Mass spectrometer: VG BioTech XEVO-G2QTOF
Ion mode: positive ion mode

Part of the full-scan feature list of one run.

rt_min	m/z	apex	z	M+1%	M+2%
2.23	163.040	1.4e2	-	-	-
2.28	120.080	1.1e3	-	-	-
2.29	103.053	8.9e1	-	-	-
2.29	166.087	2.6e2	-	-	-
2.36	96.962	2.7e1	-	-	-
2.45	273.063	3.5e2	-	-	-
2.47	163.037	3.2e2	-	-	-
2.47	111.042	9.1e1	-	-	-
2.48	163.040	3.4e2	-	-	-
2.51	499.127	1.5e2	-	-	-
2.51	297.087	4.1e1	-	-	-
2.51	323.056	3.6e1	-	-	-
2.68	146.031	1.7e2	-	-	-
2.69	163.039	4.7e3	1	11	-
2.69	145.028	2.0e3	1	9	-
2.69	135.044	1.6e3	1	9	2
2.69	89.039	1.2e3	-	-	-
2.69	107.050	2.4e2	-	-	-
2.69	79.052	6.9e1	-	-	-
2.70	117.033	1.4e3	1	9	-
2.70	164.046	3.4e2	-	-	-
2.93	773.215	1.0e3	1	27	7
2.93	627.157	3.2e2	1	48	-
2.93	628.178	7.1e1	-	-	-
2.93	776.222	4.4e1	-	-	-
2.94	303.050	1.4e3	1	13	-
2.94	465.105	1.2e3	1	38	-
2.95	774.198	1.9e2	-	-	-
2.95	129.056	7.8e1	-	-	-
2.96	304.060	7.8e1	-	-	-
2.96	775.240	1.0e2	-	-	-
2.97	85.028	6.8e1	-	-	-
2.98	774.213	7.0e1	-	-	-
3.05	757.219	3.1e3	1	39	-
3.06	145.046	3.6e1	-	-	-
3.07	129.055	2.2e2	-	-	-
3.09	85.029	8.0e1	-	-	-
3.14	449.108	4.0e3	1	27	-
3.14	757.219	2.9e3	1	34	8
3.14	612.166	3.8e2	-	-	-
3.14	287.056	4.9e3	1	17	-
3.14	595.165	3.5e2	-	-	-
3.17	85.028	9.7e1	-	-	-
3.18	611.167	6.7e2	-	-	-
3.21	89.038	2.4e2	-	-	-
3.23	145.028	1.1e3	-	-	-
3.23	117.034	5.5e2	-	-	-
3.23	149.060	1.7e2	-	-	-
3.36	145.033	6.8e1	-	-	-
3.49	149.097	1.7e2	-	-	-
3.49	189.122	7.3e1	-	-	-
3.53	236.181	3.6e2	-	-	-
3.53	87.103	9.0e1	-	-	-
3.54	86.096	1.1e3	-	-	-
3.54	235.181	1.8e3	-	-	-
3.55	87.099	1.1e2	-	-	-
3.80	433.150	2.3e2	-	-	-
3.92	147.066	2.9e2	-	-	-
3.92	129.055	2.6e2	-	-	-
3.92	71.050	9.0e1	-	-	-
3.92	614.180	4.4e1	-	-	-
3.92	303.051	1.3e4	1	12	3
3.92	304.054	2.3e3	1	16	-
3.92	611.162	2.1e3	1	29	-
3.92	465.102	1.8e3	1	16	-
3.92	613.189	1.1e2	-	-	-
3.94	85.029	3.2e2	-	-	-
4.02	303.056	2.2e2	-	-	-
4.02	611.154	1.1e2	-	-	-
4.10	287.055	6.1e3	1	22	3
4.10	596.177	1.5e2	-	-	-
4.10	71.048	7.0e1	-	-	-
4.10	595.161	7.8e2	1	40	-
4.11	449.106	1.1e3	1	15	-
4.11	129.054	1.5e2	-	-	-
4.11	85.028	1.4e2	-	-	-
4.11	147.061	1.0e2	-	-	-
4.20	147.065	3.0e2	-	-	-
4.20	145.054	5.7e1	-	-	-
4.21	287.055	1.2e4	1	18	1
4.21	449.108	2.0e3	-	-	-
4.21	595.165	1.8e3	-	-	-
4.21	85.029	3.4e2	-	-	-
4.21	451.119	1.2e2	-	-	-
4.21	596.156	2.4e2	-	-	-
4.22	129.055	3.0e2	-	-	-
4.37	133.097	6.3e1	-	-	-
4.41	133.102	1.0e2	-	-	-
4.54	109.100	1.6e2	-	-	-
4.62	265.156	3.2e2	-	-	-
4.62	572.268	2.9e2	-	-	-
4.62	149.094	1.1e2	-	-	-
4.62	125.096	8.4e1	-	-	-
4.62	590.279	2.0e3	1	38	-
4.62	404.191	4.5e2	-	-	-
4.62	169.087	4.4e2	-	-	-
4.62	423.205	1.0e2	-	-	-
4.62	291.174	4.2e1	-	-	-
4.63	608.289	1.6e3	1	27	17
4.63	173.097	2.3e2	-	-	-
4.63	173.092	1.3e2	-	-	-
4.63	593.283	6.2e1	-	-	-
4.63	266.156	6.0e1	-	-	-
4.64	171.079	2.3e2	-	-	-
4.64	609.271	9.1e1	-	-	-
4.64	416.229	5.5e1	-	-	-
4.64	263.150	5.0e1	-	-	-
4.65	404.178	6.9e1	-	-	-
4.71	737.329	6.1e2	1	19	25
4.71	720.317	1.0e2	-	-	-
4.71	251.072	3.9e1	-	-	-
4.72	738.354	1.2e2	-	-	-
4.82	123.081	8.8e1	-	-	-
4.86	95.085	6.4e1	-	-	-
4.86	133.095	2.8e1	-	-	-
4.87	193.161	6.3e2	-	-	-
4.90	211.169	1.2e3	-	-	-
4.90	109.101	3.2e2	-	-	-
4.90	135.117	5.3e2	1	17	-
4.90	193.156	5.2e2	-	-	-
4.90	459.227	5.0e2	-	-	-
4.90	460.218	1.9e2	-	-	-
4.90	119.086	1.8e2	-	-	-
4.92	133.101	1.5e2	-	-	-
5.25	608.291	2.6e3	1	33	7
5.25	424.191	1.4e2	-	-	-
5.25	125.099	9.6e1	-	-	-
5.25	593.288	8.8e1	-	-	-
5.25	572.273	5.9e1	-	-	-
5.25	422.200	2.8e3	-	-	-
5.25	590.280	2.2e3	1	25	-
5.25	122.027	1.2e3	-	-	-
5.25	301.180	9.7e2	-	-	-
5.25	169.086	7.9e2	1	12	25
5.25	283.171	4.7e2	-	-	-
5.25	404.188	2.0e2	-	-	-
5.25	302.189	1.5e2	-	-	-
5.25	124.025	6.1e1	-	-	-
5.25	554.255	4.8e1	-	-	-
5.37	217.083	4.0e2	-	-	-
5.37	169.084	1.6e2	-	-	-
5.37	173.092	1.0e2	-	-	-
5.38	251.072	1.5e2	-	-	-
5.38	720.339	1.4e2	-	-	-
5.38	88.039	8.6e1	-	-	-
5.38	590.281	7.9e1	-	-	-
5.39	737.332	3.3e3	1	43	15
5.39	719.312	5.4e2	1	47	-
5.39	738.282	5.3e1	-	-	-
5.39	122.028	1.4e2	-	-	-
5.39	171.083	4.6e1	-	-	-
5.40	551.247	1.0e2	-	-	-
5.40	265.153	7.9e1	-	-	-
5.40	283.170	1.8e2	-	-	-
5.53	125.095	1.8e2	-	-	-
5.54	123.081	2.6e2	-	-	-
5.59	169.086	1.1e3	-	-	-
5.83	107.088	6.0e1	-	-	-
5.85	169.086	2.4e3	1	13	-
5.85	567.225	2.2e3	-	-	-
5.85	123.080	3.6e2	-	-	-
5.85	381.143	1.6e2	-	-	-
5.85	433.237	1.3e2	-	-	-
5.86	569.231	3.1e2	-	-	-
5.86	549.214	1.7e2	-	-	-
5.86	125.056	6.6e1	-	-	-
5.88	125.093	3.0e2	-	-	-
5.88	531.202	2.9e2	1	33	14
5.89	569.195	4.1e1	-	-	-
5.97	531.209	6.8e1	-	-	-
6.21	123.082	1.6e2	-	-	-
6.27	125.097	1.2e2	-	-	-
6.27	107.087	4.7e1	-	-	-
6.43	515.226	7.5e1	-	-	-
6.90	973.529	2.9e3	1	58	-
6.90	169.086	1.1e3	-	-	-
6.90	265.157	6.1e2	-	-	-
6.90	451.246	3.8e2	-	-	-
6.90	301.178	3.7e2	-	-	-
6.90	415.229	2.1e2	1	36	-
6.91	469.258	2.4e3	1	26	-
6.91	283.170	1.2e3	-	-	-
6.91	434.239	2.7e2	-	-	-
6.91	302.181	1.8e2	-	-	-
11.10	534.256	1.6e2	-	-	-
11.10	594.300	9.7e1	-	-	-
11.11	621.272	7.3e3	1	45	8
11.11	561.252	1.7e3	1	32	-
11.11	620.266	3.9e2	-	-	-
11.19	473.237	4.3e1	-	-	-
11.19	593.276	5.5e3	1	40	-
11.19	533.256	8.1e2	1	41	-
11.19	534.277	9.1e1	-	-	-
11.19	596.281	6.2e1	-	-	-
11.20	592.265	2.7e2	-	-	-
11.21	461.224	1.6e2	-	-	-
11.21	596.268	4.5e1	-	-	-
11.21	505.229	4.2e1	-	-	-
11.22	533.247	4.2e2	-	-	-
11.39	575.272	8.0e1	-	-	-
11.39	606.286	1.4e2	-	-	-
11.41	607.292	1.8e4	1	43	11
11.41	547.270	2.8e3	1	36	9
11.41	461.235	4.3e2	-	-	-
11.41	459.219	1.7e2	-	-	-
11.41	505.218	1.2e2	-	-	-
11.41	460.218	1.1e2	-	-	-
11.41	532.238	3.4e1	-	-	-
11.41	460.231	3.3e2	-	-	-
11.41	519.274	1.0e2	-	-	-
11.41	608.233	8.2e1	-	-	-
11.45	506.228	2.5e1	-	-	-
11.60	787.460	1.7e2	-	-	-
11.60	785.458	8.0e2	-	-	-
11.63	786.493	7.1e1	-	-	-
11.64	788.449	6.5e1	-	-	-
11.73	149.927	6.5e1	-	-	-
11.76	149.931	1.6e2	-	-	-
11.77	147.936	6.4e1	-	-	-
11.78	147.931	1.2e2	-	-	-
11.90	321.310	9.4e1	-	-	-
11.90	83.086	9.2e1	-	-	-
11.90	163.147	4.3e1	-	-	-
11.91	338.342	1.1e3	1	22	-
12.04	149.932	2.2e2	-	-	-
12.22	149.932	2.9e2	-	-	-
12.22	108.908	6.7e1	-	-	-
12.26	147.931	2.2e2	-	-	-
12.26	106.905	7.9e1	-	-	-
12.30	108.899	4.2e1	-	-	-
12.48	106.905	1.4e2	-	-	-
12.49	147.931	1.5e2	-	-	-
12.57	108.907	5.6e1	-	-	-
12.59	108.903	8.0e1	-	-	-
12.66	149.931	1.2e2	-	-	-
12.68	147.931	1.7e2	-	-	-
12.75	108.904	8.6e1	-	-	-
13.35	97.968	4.7e1	-	-	-
14.25	97.969	4.1e1	-	-	-
14.87	97.968	3.7e1	-	-	-
